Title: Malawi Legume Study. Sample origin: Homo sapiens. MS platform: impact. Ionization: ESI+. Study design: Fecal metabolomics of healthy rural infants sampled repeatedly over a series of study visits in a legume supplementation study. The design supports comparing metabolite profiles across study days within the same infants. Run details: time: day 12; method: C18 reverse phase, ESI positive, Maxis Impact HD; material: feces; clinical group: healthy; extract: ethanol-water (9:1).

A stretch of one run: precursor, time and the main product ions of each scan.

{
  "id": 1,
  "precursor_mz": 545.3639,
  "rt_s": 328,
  "peakList": {"307.036": 8, "310.882": 8, "347.975": 8, "348.056": 8, "354.997": 7, "389.072": 8, "393.157": 10, "460.163": 9, "480.010": 10, "503.315": 7, "509.072": 9, "525.255": 10, "531.133": 10, "545.365": 100}
}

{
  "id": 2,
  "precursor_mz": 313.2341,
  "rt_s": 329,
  "peakList": {"83.089": 6, "93.067": 6, "98.982": 8, "112.925": 7, "149.054": 17, "150.065": 6, "196.004": 8, "224.131": 9, "231.214": 8, "236.987": 7, "245.088": 6, "287.050": 6, "301.072": 6, "313.234": 100}
}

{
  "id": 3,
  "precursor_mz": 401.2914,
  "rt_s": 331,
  "peakList": {"151.935": 7, "170.968": 8, "212.956": 8, "223.923": 7, "247.960": 7, "331.121": 8, "338.915": 9, "355.984": 11, "367.976": 7, "370.040": 10, "384.308": 20, "385.315": 9, "399.303": 14, "401.288": 100}
}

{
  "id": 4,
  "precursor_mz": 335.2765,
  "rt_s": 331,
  "peakList": {"102.968": 34, "149.060": 45, "177.108": 42, "180.893": 66, "195.117": 100, "196.999": 55, "225.035": 57, "250.887": 62, "250.930": 42, "267.098": 38, "294.110": 34, "303.323": 68, "335.274": 62}
}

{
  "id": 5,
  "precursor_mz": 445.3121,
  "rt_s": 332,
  "peakList": {"136.002": 5, "227.089": 7, "238.924": 6, "299.055": 5, "304.196": 6, "337.877": 6, "399.224": 8, "400.923": 10, "408.861": 5, "416.025": 5, "419.179": 12, "420.180": 5, "443.247": 6, "445.314": 100}
}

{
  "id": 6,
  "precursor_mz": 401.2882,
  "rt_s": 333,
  "peakList": {"107.962": 8, "171.046": 10, "176.947": 11, "197.020": 9, "206.924": 7, "299.970": 9, "321.207": 7, "323.904": 8, "359.121": 8, "374.005": 12, "376.186": 7, "379.748": 7, "399.301": 9, "401.289": 100}
}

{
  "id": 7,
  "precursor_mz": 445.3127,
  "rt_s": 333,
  "peakList": {"167.008": 8, "209.052": 8, "253.198": 8, "259.058": 7, "264.268": 14, "274.860": 6, "291.022": 7, "378.790": 8, "387.782": 9, "402.455": 10, "425.933": 10, "428.514": 6, "437.180": 9, "445.315": 100}
}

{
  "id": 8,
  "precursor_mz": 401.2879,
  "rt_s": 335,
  "peakList": {"167.023": 9, "183.003": 11, "199.069": 8, "203.985": 8, "260.150": 10, "312.915": 9, "353.972": 9, "357.996": 8, "361.217": 10, "378.007": 9, "380.249": 10, "397.033": 9, "399.309": 18, "401.287": 100}
}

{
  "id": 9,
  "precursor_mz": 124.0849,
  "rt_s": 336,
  "peakList": {"84.959": 11, "109.021": 5, "113.957": 4, "116.962": 3, "124.086": 100}
}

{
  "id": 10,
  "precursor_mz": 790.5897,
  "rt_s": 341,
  "peakList": {"115.073": 21, "130.034": 20, "168.035": 17, "175.136": 17, "184.075": 21, "358.035": 18, "360.179": 19, "386.425": 22, "425.317": 23, "457.093": 20, "508.799": 19, "583.277": 23, "700.987": 19, "790.578": 100}
}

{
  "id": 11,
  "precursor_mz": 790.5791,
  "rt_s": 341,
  "peakList": {"117.091": 27, "168.039": 26, "184.079": 36, "353.295": 17, "359.971": 18, "372.017": 19, "523.022": 20, "528.125": 23, "627.691": 17, "646.525": 27, "691.614": 24, "718.761": 20, "773.563": 22, "790.590": 100}
}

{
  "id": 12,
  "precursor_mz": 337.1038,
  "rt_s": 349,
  "peakList": {"82.943": 3, "99.983": 5, "163.036": 3, "175.118": 4, "194.982": 4, "251.071": 3, "268.213": 5, "283.889": 4, "293.851": 3, "313.204": 3, "314.945": 5, "335.218": 8, "337.105": 100}
}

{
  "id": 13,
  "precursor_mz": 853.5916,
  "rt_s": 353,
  "peakList": {"141.071": 7, "291.045": 7, "367.144": 8, "484.056": 7, "485.981": 8, "603.433": 9, "641.137": 12, "696.020": 7, "745.052": 7, "769.925": 11, "836.198": 7, "849.641": 8, "851.538": 7, "853.584": 100}
}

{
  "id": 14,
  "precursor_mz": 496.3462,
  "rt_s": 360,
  "peakList": {"125.002": 12, "184.072": 100, "223.021": 10, "230.012": 10, "239.235": 27, "240.246": 15, "273.112": 15, "275.257": 19, "299.146": 12, "313.275": 47, "314.274": 13, "331.285": 14, "451.119": 11, "496.344": 35}
}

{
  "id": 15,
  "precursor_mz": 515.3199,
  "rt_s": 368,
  "peakList": {"85.026": 3, "99.986": 3, "104.106": 4, "117.052": 3, "130.076": 3, "140.070": 3, "142.027": 3, "440.286": 3, "459.246": 6, "460.237": 3, "483.522": 3, "513.297": 3, "513.468": 4, "515.320": 100}
}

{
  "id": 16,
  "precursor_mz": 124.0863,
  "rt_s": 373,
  "peakList": {"108.051": 7, "124.085": 100}
}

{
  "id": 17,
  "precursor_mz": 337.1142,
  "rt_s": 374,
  "peakList": {"146.024": 54, "172.898": 46, "227.125": 100, "249.193": 94, "280.267": 51, "309.008": 91, "319.109": 77}
}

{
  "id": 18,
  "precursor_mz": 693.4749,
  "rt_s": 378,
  "peakList": {"120.079": 11, "198.973": 8, "222.041": 10, "349.917": 9, "382.969": 9, "428.776": 10, "441.968": 9, "450.345": 13, "552.525": 10, "589.166": 9, "600.735": 9, "631.596": 12, "655.256": 9, "693.475": 100}
}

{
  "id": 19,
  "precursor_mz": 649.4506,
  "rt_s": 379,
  "peakList": {"89.058": 6, "139.019": 6, "187.012": 6, "279.040": 5, "284.930": 6, "317.064": 20, "337.105": 12, "488.498": 8, "501.822": 10, "588.033": 5, "597.818": 7, "607.035": 5, "642.438": 6, "649.453": 100}
}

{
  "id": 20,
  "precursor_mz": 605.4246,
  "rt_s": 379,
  "peakList": {"135.080": 4, "136.074": 4, "170.196": 4, "178.166": 6, "262.045": 6, "299.260": 4, "337.083": 4, "342.331": 6, "478.992": 4, "559.915": 5, "566.149": 6, "583.028": 4, "584.343": 5, "605.424": 100}
}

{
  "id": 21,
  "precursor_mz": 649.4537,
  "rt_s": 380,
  "peakList": {"207.001": 10, "245.878": 9, "281.038": 13, "282.287": 7, "317.053": 13, "337.103": 17, "365.981": 11, "366.206": 7, "395.171": 13, "402.836": 8, "550.829": 9, "587.013": 8, "602.816": 9, "649.456": 100}
}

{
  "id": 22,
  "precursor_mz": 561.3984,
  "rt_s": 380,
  "peakList": {"184.078": 4, "189.115": 5, "226.951": 4, "245.110": 6, "329.052": 4, "344.161": 4, "393.174": 4, "401.222": 4, "429.907": 4, "518.961": 4, "530.196": 5, "552.818": 6, "559.245": 4, "561.398": 100}
}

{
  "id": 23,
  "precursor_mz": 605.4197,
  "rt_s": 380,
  "peakList": {"123.085": 10, "136.925": 7, "162.982": 7, "204.084": 7, "225.032": 7, "331.170": 6, "337.104": 7, "365.032": 7, "446.693": 8, "465.322": 6, "488.983": 7, "522.043": 6, "541.508": 6, "605.426": 100}
}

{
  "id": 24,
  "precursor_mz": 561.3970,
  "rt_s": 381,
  "peakList": {"124.119": 7, "159.006": 7, "221.140": 11, "360.059": 8, "409.166": 9, "421.280": 11, "431.220": 7, "463.258": 7, "473.278": 7, "477.077": 8, "482.312": 7, "529.489": 8, "534.260": 7, "561.398": 100}
}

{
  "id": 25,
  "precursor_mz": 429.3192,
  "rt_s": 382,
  "peakList": {"80.949": 10, "85.029": 8, "123.116": 5, "223.099": 4, "295.185": 6, "304.198": 6, "309.289": 4, "333.001": 6, "341.924": 4, "371.147": 6, "377.349": 7, "386.991": 5, "387.057": 5, "429.322": 100}
}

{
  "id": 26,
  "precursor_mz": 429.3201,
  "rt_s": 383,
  "peakList": {"107.967": 8, "188.917": 6, "236.934": 7, "257.032": 8, "265.115": 8, "274.060": 5, "274.137": 7, "346.796": 5, "362.232": 5, "381.739": 7, "426.377": 5, "427.189": 7, "427.368": 12, "429.320": 100}
}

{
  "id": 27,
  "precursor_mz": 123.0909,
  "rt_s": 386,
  "peakList": {"84.045": 65, "90.948": 47, "111.038": 58, "113.959": 100}
}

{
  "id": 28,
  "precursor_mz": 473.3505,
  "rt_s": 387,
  "peakList": {"147.114": 35, "168.070": 29, "170.960": 40, "175.112": 50, "188.103": 42, "204.156": 100, "244.184": 37, "288.137": 31, "291.213": 45, "345.005": 56, "369.376": 44, "371.773": 37, "395.005": 37, "470.326": 32}
}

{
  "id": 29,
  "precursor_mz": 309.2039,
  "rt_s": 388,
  "peakList": {"85.101": 6, "121.099": 5, "129.869": 4, "145.109": 7, "149.008": 4, "153.006": 4, "170.856": 4, "189.165": 4, "203.095": 7, "278.130": 5, "283.144": 5, "284.108": 5, "301.024": 4, "309.204": 100}
}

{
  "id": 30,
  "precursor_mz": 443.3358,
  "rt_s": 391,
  "peakList": {"133.087": 4, "135.000": 5, "148.052": 6, "251.186": 6, "258.971": 6, "307.236": 6, "332.958": 5, "337.198": 5, "344.956": 5, "383.046": 5, "417.756": 5, "425.995": 8, "435.716": 5, "443.331": 100}
}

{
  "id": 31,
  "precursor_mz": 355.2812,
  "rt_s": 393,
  "peakList": {"75.024": 7, "113.027": 8, "147.087": 8, "184.072": 9, "192.099": 9, "195.014": 8, "205.015": 9, "224.836": 9, "226.952": 8, "268.710": 11, "304.923": 8, "326.856": 11, "331.927": 8, "355.284": 100}
}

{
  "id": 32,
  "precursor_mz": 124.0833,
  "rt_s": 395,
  "peakList": {"79.047": 5, "112.042": 7, "117.963": 10, "124.086": 100}
}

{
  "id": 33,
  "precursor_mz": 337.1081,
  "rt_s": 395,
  "peakList": {"103.074": 69, "107.086": 100, "144.101": 100, "155.015": 69, "168.031": 65, "173.078": 81, "179.067": 85, "192.885": 77, "217.102": 65, "221.108": 65, "235.955": 92, "297.019": 100, "329.685": 85, "335.296": 69}
}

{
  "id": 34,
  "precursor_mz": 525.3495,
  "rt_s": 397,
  "peakList": {"137.131": 7, "142.027": 7, "184.070": 10, "186.122": 10, "198.973": 8, "257.224": 9, "267.283": 7, "341.300": 21, "353.312": 6, "385.372": 6, "421.269": 7, "487.159": 7, "523.631": 6, "525.352": 100}
}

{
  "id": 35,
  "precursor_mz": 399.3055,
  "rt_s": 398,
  "peakList": {"118.968": 3, "140.067": 3, "150.998": 3, "151.981": 5, "231.090": 4, "273.125": 4, "282.093": 3, "297.014": 3, "331.219": 2, "337.219": 3, "368.309": 5, "372.856": 4, "380.284": 2, "399.307": 100}
}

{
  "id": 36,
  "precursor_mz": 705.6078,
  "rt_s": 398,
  "peakList": {"184.073": 100, "186.079": 7, "644.026": 5, "646.063": 4, "702.535": 9, "703.532": 5, "703.584": 15}
}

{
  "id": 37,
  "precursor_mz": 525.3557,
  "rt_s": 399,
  "peakList": {"140.012": 10, "155.015": 9, "184.070": 35, "186.121": 13, "259.169": 11, "338.117": 11, "339.290": 12, "341.304": 64, "342.313": 29, "354.310": 19, "465.209": 10, "522.502": 9, "523.237": 12, "525.353": 100}
}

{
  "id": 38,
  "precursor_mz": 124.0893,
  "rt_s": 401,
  "peakList": {"83.061": 8, "93.067": 8, "107.057": 9, "124.087": 100}
}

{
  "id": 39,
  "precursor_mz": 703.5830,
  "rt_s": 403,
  "peakList": {"86.086": 4, "95.087": 4, "115.048": 4, "125.002": 4, "184.074": 100, "185.073": 7, "240.186": 4, "343.165": 4, "566.555": 4, "589.481": 4, "644.004": 5, "645.008": 4, "701.529": 7, "703.579": 23}
}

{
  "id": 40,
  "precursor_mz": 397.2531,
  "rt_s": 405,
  "peakList": {"85.028": 82, "175.018": 71, "193.028": 69, "197.011": 60, "219.018": 56, "231.077": 100, "263.020": 49, "301.159": 51, "303.167": 58, "311.309": 53, "349.747": 53, "351.177": 67, "378.320": 60, "395.320": 73}
}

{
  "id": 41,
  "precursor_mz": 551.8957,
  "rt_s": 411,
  "peakList": {"116.035": 66, "117.092": 100, "151.979": 64, "158.053": 50, "247.060": 89, "345.209": 59, "369.328": 77, "438.787": 50, "495.045": 64, "509.287": 50, "543.389": 93, "548.603": 52, "549.293": 55, "549.340": 93}
}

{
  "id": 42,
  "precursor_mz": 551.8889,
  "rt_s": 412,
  "peakList": {"133.065": 73, "145.100": 97, "186.007": 94, "186.117": 100, "192.913": 64, "215.141": 85, "278.913": 67, "321.241": 97, "383.310": 64, "394.419": 70, "447.303": 76, "459.787": 100, "503.026": 70, "549.532": 70}
}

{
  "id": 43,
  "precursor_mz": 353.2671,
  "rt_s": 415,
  "peakList": {"96.922": 3, "102.972": 4, "158.964": 5, "166.080": 3, "184.072": 6, "246.305": 3, "287.178": 3, "308.901": 4, "309.216": 4, "331.303": 15, "332.304": 3, "337.307": 3, "351.205": 3, "353.267": 100}
}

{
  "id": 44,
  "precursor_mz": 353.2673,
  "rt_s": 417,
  "peakList": {"181.119": 5, "184.072": 12, "194.013": 5, "199.040": 4, "256.260": 5, "264.291": 6, "265.280": 7, "266.983": 5, "282.280": 6, "301.264": 5, "331.306": 12, "333.061": 6, "349.316": 6, "353.268": 100}
}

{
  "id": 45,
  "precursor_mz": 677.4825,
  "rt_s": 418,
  "peakList": {"90.062": 8, "110.024": 8, "134.092": 11, "184.072": 13, "185.076": 7, "381.159": 8, "455.060": 7, "538.470": 7, "538.524": 36, "539.515": 18, "575.015": 9, "625.050": 7, "637.119": 7, "677.482": 100}
}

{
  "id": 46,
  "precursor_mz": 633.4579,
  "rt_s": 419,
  "peakList": {"186.131": 9, "229.854": 7, "278.052": 5, "297.053": 5, "302.956": 6, "305.246": 5, "311.290": 6, "327.991": 5, "388.420": 10, "490.989": 6, "520.077": 9, "590.297": 8, "602.054": 8, "633.457": 100}
}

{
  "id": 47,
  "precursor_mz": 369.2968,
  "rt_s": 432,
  "peakList": {"81.032": 5, "81.069": 12, "117.087": 5, "135.123": 6, "137.983": 5, "195.962": 5, "199.145": 5, "203.135": 5, "222.034": 6, "324.335": 5, "332.204": 5, "345.083": 5, "352.945": 5, "369.298": 100}
}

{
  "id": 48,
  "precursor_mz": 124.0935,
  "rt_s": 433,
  "peakList": {"83.059": 100}
}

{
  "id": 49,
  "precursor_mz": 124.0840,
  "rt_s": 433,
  "peakList": {"94.028": 2, "107.049": 2, "124.087": 100}
}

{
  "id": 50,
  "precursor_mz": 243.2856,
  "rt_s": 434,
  "peakList": {"85.101": 100, "90.975": 30, "107.053": 60}
}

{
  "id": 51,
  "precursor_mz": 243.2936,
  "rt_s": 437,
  "peakList": {"142.596": 100}
}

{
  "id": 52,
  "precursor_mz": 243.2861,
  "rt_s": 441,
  "peakList": {"85.014": 23, "153.093": 23, "164.986": 21, "202.066": 22, "221.104": 23, "226.176": 26, "243.289": 100}
}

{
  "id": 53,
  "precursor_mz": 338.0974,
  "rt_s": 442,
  "peakList": {"117.999": 68, "132.016": 100, "157.126": 79, "176.074": 71, "204.186": 71, "235.096": 89, "292.025": 68, "296.039": 71, "327.018": 89, "336.214": 89}
}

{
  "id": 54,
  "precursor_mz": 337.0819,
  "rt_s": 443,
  "peakList": {"80.947": 73, "152.083": 60, "162.905": 53, "257.203": 83, "270.982": 53, "276.156": 100, "303.123": 63, "307.087": 67, "314.918": 87, "331.193": 63, "335.178": 70, "335.226": 87}
}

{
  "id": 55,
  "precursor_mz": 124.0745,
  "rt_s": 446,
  "peakList": {"83.060": 100, "109.041": 50}
}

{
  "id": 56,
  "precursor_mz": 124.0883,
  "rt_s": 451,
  "peakList": {"122.969": 2, "123.092": 15, "123.963": 4, "124.042": 2, "124.088": 100}
}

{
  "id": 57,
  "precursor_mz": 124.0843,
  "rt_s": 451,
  "peakList": {"83.062": 3, "84.063": 3, "108.044": 1, "116.966": 2, "124.087": 100}
}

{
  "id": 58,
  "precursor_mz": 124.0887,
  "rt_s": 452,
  "peakList": {"80.947": 3, "84.043": 2, "107.058": 3, "124.086": 100}
}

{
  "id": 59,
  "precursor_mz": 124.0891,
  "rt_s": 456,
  "peakList": {"84.044": 8, "124.087": 100}
}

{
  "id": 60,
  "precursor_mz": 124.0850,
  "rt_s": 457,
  "peakList": {"83.061": 4, "84.060": 4, "124.086": 100}
}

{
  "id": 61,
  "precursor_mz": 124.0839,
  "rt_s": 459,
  "peakList": {"108.047": 2, "115.966": 5, "124.087": 100}
}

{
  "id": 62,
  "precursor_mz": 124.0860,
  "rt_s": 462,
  "peakList": {"107.060": 12, "124.087": 100}
}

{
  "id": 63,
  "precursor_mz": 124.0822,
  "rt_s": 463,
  "peakList": {"116.967": 100}
}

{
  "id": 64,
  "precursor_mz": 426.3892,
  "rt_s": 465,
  "peakList": {"138.126": 12, "168.035": 11, "168.137": 11, "184.133": 45, "188.927": 17, "240.271": 14, "242.285": 21, "245.137": 10, "381.405": 13, "385.230": 14, "408.384": 100, "409.385": 31, "424.492": 9, "426.394": 82}
}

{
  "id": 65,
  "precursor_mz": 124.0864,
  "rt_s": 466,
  "peakList": {"83.058": 3, "124.086": 100}
}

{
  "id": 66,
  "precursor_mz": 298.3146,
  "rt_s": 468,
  "peakList": {"95.078": 30, "144.099": 33, "144.141": 26, "147.015": 24, "177.160": 22, "184.894": 72, "193.199": 24, "199.114": 20, "240.240": 22, "256.237": 33, "256.262": 100, "257.262": 41, "279.930": 36}
}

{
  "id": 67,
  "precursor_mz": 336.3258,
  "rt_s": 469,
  "peakList": {"135.118": 69, "137.138": 89, "147.120": 100, "156.134": 56, "186.885": 53, "192.188": 69, "236.885": 50, "249.224": 61, "300.813": 47, "310.882": 61}
}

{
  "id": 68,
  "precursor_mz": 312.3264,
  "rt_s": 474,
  "peakList": {"88.071": 9, "90.976": 5, "106.948": 6, "107.086": 9, "184.846": 8, "195.143": 5, "213.117": 5, "242.880": 5, "255.716": 9, "275.217": 6, "281.103": 5, "292.882": 4, "310.308": 6, "312.330": 100}
}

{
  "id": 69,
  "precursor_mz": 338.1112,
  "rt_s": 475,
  "peakList": {"169.036": 91, "189.087": 47, "207.909": 36, "244.857": 69, "279.136": 47, "300.860": 36, "304.307": 33, "336.320": 58, "338.108": 100}
}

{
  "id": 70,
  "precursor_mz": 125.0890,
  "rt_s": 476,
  "peakList": {"83.060": 38, "84.035": 70, "84.050": 40, "85.049": 45, "107.059": 100, "115.961": 89}
}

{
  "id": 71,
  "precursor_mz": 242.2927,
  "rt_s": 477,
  "peakList": {"85.102": 96, "146.081": 73, "184.872": 81, "184.894": 100, "199.095": 85, "200.131": 65, "240.165": 65}
}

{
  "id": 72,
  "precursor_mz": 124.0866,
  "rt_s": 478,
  "peakList": {"107.062": 2, "124.087": 100}
}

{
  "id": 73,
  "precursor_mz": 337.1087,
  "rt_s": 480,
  "peakList": {"140.062": 5, "174.992": 3, "193.077": 3, "223.105": 5, "242.860": 4, "279.187": 6, "282.199": 4, "317.167": 4, "337.106": 100}
}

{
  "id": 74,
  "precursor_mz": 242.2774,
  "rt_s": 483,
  "peakList": {"85.102": 100, "116.976": 50, "175.953": 38}
}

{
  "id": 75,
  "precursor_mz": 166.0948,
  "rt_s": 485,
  "peakList": {"123.082": 11, "124.086": 67, "125.069": 25, "125.094": 19, "139.060": 6, "149.072": 10, "166.097": 100}
}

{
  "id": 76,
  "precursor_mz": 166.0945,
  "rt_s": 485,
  "peakList": {"83.061": 6, "124.087": 100, "125.052": 9, "125.075": 7, "150.063": 10, "155.023": 18, "166.098": 85}
}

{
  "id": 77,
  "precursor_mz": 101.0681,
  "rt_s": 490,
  "peakList": {"89.004": 5, "98.006": 19, "101.070": 100}
}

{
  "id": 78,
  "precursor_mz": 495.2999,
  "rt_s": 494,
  "peakList": {"126.025": 4, "173.125": 6, "191.011": 4, "217.063": 4, "288.835": 5, "302.830": 5, "322.339": 5, "330.092": 5, "357.197": 4, "378.823": 5, "491.218": 4, "493.531": 5, "493.687": 7, "495.305": 100}
}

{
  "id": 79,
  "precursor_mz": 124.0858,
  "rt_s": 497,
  "peakList": {"83.065": 2, "84.043": 2, "115.961": 1, "124.086": 100}
}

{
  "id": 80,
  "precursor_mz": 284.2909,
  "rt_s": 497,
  "peakList": {"84.081": 34, "85.100": 39, "87.042": 47, "114.052": 34, "125.092": 58, "176.000": 37, "183.054": 37, "210.879": 41, "212.885": 32, "220.872": 97, "235.888": 42, "256.893": 54, "258.142": 47, "279.910": 100}
}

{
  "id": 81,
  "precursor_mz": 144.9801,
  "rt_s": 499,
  "peakList": {"85.043": 11, "104.045": 6, "118.968": 8, "121.964": 100, "122.972": 7, "123.964": 10, "131.961": 13, "144.980": 15}
}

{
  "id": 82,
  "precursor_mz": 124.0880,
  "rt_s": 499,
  "peakList": {"82.066": 1, "83.058": 1, "115.965": 1, "124.086": 100}
}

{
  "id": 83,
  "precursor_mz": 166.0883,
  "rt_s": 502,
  "peakList": {"84.040": 8, "85.038": 10, "107.061": 9, "124.048": 19, "124.086": 100, "125.068": 15, "125.087": 16, "148.084": 10, "150.076": 7}
}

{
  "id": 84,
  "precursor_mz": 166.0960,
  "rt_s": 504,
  "peakList": {"83.062": 11, "104.052": 6, "107.049": 7, "124.087": 56, "125.078": 20, "127.049": 5, "129.057": 5, "137.970": 4, "148.076": 5, "148.094": 6, "166.096": 100}
}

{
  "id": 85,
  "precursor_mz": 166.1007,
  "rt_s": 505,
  "peakList": {"84.056": 4, "98.059": 3, "107.964": 4, "123.086": 6, "124.086": 100, "125.075": 9, "125.085": 10, "137.102": 4, "148.089": 8, "150.066": 4, "166.098": 99}
}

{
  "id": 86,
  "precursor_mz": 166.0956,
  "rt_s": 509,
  "peakList": {"84.960": 5, "93.039": 3, "120.082": 3, "123.093": 4, "124.086": 100, "125.072": 5, "148.085": 4, "149.073": 3, "150.084": 5, "166.098": 47}
}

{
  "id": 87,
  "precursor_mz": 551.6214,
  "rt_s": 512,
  "peakList": {"157.078": 23, "184.892": 34, "186.093": 20, "186.129": 26, "273.186": 27, "283.280": 18, "284.809": 25, "293.097": 19, "298.348": 100, "299.347": 25, "453.274": 17, "530.856": 23, "548.693": 17, "549.452": 27}
}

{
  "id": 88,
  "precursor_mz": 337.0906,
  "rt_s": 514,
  "peakList": {"169.030": 92, "184.167": 51, "184.892": 62, "201.126": 92, "228.968": 67, "254.051": 100, "268.996": 56, "282.279": 69, "297.174": 41, "331.844": 46, "335.292": 44, "335.330": 44}
}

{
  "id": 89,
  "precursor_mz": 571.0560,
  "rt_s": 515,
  "peakList": {"87.082": 7, "157.117": 9, "186.123": 14, "215.890": 7, "226.947": 8, "233.073": 8, "284.811": 7, "285.300": 8, "285.822": 7, "291.220": 9, "301.291": 7, "352.801": 10, "458.300": 7, "571.052": 100}
}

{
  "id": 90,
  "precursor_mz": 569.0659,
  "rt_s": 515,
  "peakList": {"81.036": 67, "104.111": 59, "117.091": 100, "133.973": 59, "143.015": 52, "148.069": 57, "184.888": 56, "190.896": 49, "255.109": 52, "300.283": 84, "310.310": 54, "328.326": 72, "352.810": 66, "567.374": 59}
}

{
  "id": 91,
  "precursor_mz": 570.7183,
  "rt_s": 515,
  "peakList": {"81.032": 5, "155.075": 5, "184.888": 8, "186.122": 7, "285.233": 5, "365.145": 5, "405.979": 5, "534.773": 5, "545.356": 5, "545.917": 6, "561.365": 7, "565.604": 5, "568.571": 10, "570.719": 100}
}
